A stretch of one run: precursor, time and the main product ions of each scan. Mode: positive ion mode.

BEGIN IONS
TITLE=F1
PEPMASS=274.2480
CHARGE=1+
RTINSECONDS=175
139.057 57
142.070 100
154.122 27
184.134 22
196.111 47
201.159 26
219.055 24
224.091 20
229.106 22
242.101 23
END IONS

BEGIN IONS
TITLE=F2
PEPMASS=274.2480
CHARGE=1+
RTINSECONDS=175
163.053 11
172.190 31
191.019 20
194.115 17
202.017 11
211.210 35
229.109 25
242.013 66
256.128 100
257.262 26
END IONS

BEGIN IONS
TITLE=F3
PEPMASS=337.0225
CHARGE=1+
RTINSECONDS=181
83.100 61
140.946 58
163.003 100
175.042 41
227.091 34
239.075 32
273.302 33
306.927 32
318.190 32
319.081 79
END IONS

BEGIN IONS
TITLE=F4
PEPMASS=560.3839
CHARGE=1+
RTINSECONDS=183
291.062 32
292.035 29
323.348 7
497.302 24
515.284 42
525.329 8
528.404 8
542.319 53
543.292 100
551.659 17
END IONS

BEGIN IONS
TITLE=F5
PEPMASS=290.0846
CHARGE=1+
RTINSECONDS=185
106.106 37
107.135 18
227.140 22
228.208 26
248.194 12
255.119 33
262.163 11
271.211 17
272.249 74
273.228 100
END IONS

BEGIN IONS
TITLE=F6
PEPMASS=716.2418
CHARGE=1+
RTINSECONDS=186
268.062 63
617.702 20
669.883 41
671.452 53
674.286 19
680.482 19
684.344 26
697.548 42
698.827 80
699.615 100
END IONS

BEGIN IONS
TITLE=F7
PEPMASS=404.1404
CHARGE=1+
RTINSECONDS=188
281.084 8
341.310 17
359.249 20
360.184 16
361.241 6
368.332 9
372.117 10
385.269 13
386.215 100
387.200 15
END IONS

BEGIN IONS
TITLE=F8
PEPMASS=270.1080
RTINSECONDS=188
136.061 100
137.065 33
138.068 10
148.054 1
249.227 1
270.109 86
END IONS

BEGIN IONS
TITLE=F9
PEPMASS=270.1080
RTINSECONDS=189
135.973 100
136.973 43
137.985 31
182.049 1
210.196 2
234.184 1
235.179 2
238.222 1
252.132 8
253.131 2
END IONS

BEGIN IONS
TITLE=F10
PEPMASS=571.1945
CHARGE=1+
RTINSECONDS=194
122.991 100
449.172 8
525.453 12
526.353 7
535.528 6
552.422 15
553.377 87
554.380 30
562.198 10
562.910 7
END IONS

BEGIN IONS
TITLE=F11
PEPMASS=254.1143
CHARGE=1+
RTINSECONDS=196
98.984 5
136.061 100
148.061 8
194.066 14
195.185 8
222.109 13
236.079 9
236.124 7
236.176 15
237.160 6
END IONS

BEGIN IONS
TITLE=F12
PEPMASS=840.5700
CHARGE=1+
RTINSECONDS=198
208.038 7
557.347 5
655.545 100
699.540 18
767.514 6
777.481 8
795.405 58
817.950 13
822.493 15
823.550 43
END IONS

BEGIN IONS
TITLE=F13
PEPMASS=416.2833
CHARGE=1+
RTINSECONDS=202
104.992 87
133.085 4
169.985 31
170.020 17
186.995 100
202.991 6
221.110 10
251.988 10
252.024 4
268.998 7
END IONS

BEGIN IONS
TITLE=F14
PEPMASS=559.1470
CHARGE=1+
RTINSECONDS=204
148.034 35
149.018 57
164.920 32
176.040 24
186.995 46
226.987 85
231.059 25
246.923 100
268.998 40
313.050 74
END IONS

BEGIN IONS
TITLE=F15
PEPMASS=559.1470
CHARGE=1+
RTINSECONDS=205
312.931 7
394.980 29
410.990 17
437.347 7
461.243 8
462.136 7
476.957 100
498.988 9
540.460 11
541.301 21
END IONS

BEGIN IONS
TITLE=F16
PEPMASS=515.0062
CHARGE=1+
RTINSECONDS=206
104.992 36
186.995 100
202.968 2
268.998 51
END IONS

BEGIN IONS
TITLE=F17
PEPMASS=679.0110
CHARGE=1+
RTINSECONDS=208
514.937 100
531.031 7
596.997 19
602.880 16
619.109 8
620.248 7
620.900 9
634.979 60
636.027 5
656.542 16
END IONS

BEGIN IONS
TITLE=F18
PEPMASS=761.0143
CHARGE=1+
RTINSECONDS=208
280.993 21
281.926 25
283.105 25
458.151 20
503.159 26
597.054 60
678.998 46
685.220 53
702.978 32
716.873 100
END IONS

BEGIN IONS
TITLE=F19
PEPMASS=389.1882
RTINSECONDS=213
221.091 26
268.888 8
279.186 21
308.009 11
344.197 14
344.875 24
353.109 16
369.183 9
371.122 100
372.296 70
END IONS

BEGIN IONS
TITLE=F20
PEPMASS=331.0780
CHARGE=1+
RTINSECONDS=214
98.984 100
128.953 40
144.927 24
164.920 13
184.979 19
191.039 15
198.850 5
214.146 7
222.830 5
END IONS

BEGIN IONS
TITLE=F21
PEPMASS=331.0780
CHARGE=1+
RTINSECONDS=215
177.025 9
191.039 9
241.176 9
249.186 7
253.066 100
255.033 38
286.110 9
287.144 9
299.143 6
313.127 70
END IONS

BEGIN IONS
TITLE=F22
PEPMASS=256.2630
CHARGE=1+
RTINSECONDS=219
102.075 10
167.153 15
213.071 10
214.126 12
220.153 24
221.137 13
224.212 10
225.038 9
238.192 100
239.157 58
END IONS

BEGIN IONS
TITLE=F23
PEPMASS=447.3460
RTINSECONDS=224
141.006 68
149.005 11
289.080 100
307.190 47
349.010 7
386.694 9
402.302 6
429.140 45
430.187 16
431.139 68
END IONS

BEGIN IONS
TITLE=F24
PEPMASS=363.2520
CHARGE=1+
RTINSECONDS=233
106.863 14
134.064 13
137.045 41
149.023 54
174.148 29
221.111 14
222.112 14
254.942 13
319.168 20
331.171 100
END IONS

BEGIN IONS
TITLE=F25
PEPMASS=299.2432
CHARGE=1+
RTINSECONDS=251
199.033 22
235.079 15
236.225 11
239.219 17
241.148 100
254.822 11
264.134 13
267.153 29
281.191 58
282.225 67
END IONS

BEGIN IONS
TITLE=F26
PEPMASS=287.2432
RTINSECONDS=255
177.012 100
184.188 8
227.120 14
229.145 16
241.154 13
242.136 19
255.039 82
257.037 33
269.152 42
270.194 10
END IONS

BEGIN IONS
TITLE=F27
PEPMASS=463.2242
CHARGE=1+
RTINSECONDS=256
196.902 2
221.029 21
222.149 3
352.298 3
374.985 3
400.198 3
427.284 3
431.227 3
445.182 100
446.202 22
END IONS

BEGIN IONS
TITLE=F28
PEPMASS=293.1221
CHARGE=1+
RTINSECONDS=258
136.999 43
193.139 71
202.079 8
223.194 10
249.111 11
251.211 9
257.223 13
258.195 29
275.157 100
276.211 58
END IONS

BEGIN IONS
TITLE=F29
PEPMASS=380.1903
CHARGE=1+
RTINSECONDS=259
128.953 17
142.958 8
221.110 16
235.081 33
248.088 20
274.286 8
307.847 9
348.212 18
362.180 100
362.226 8
END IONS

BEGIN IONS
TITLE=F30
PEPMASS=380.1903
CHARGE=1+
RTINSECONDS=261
195.014 6
267.211 5
275.059 13
295.179 6
317.185 5
335.268 15
336.050 4
348.236 12
362.182 100
363.045 19
END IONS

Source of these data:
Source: Mus musculus
Acquired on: LTQ Orbitrap Velos
Preparation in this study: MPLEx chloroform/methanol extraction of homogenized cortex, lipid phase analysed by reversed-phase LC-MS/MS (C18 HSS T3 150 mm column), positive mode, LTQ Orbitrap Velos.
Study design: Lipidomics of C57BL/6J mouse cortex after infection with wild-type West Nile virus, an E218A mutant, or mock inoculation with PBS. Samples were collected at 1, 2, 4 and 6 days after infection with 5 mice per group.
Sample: time: 1 days; material: brain cortex; strain: C57BL/6J; extract: MPLEx chloroform/methanol, lipid phase; method: LC-MS/MS lipidomics, positive mode, C18 150 mm; treatment: West Nile virus E218A mutant
Data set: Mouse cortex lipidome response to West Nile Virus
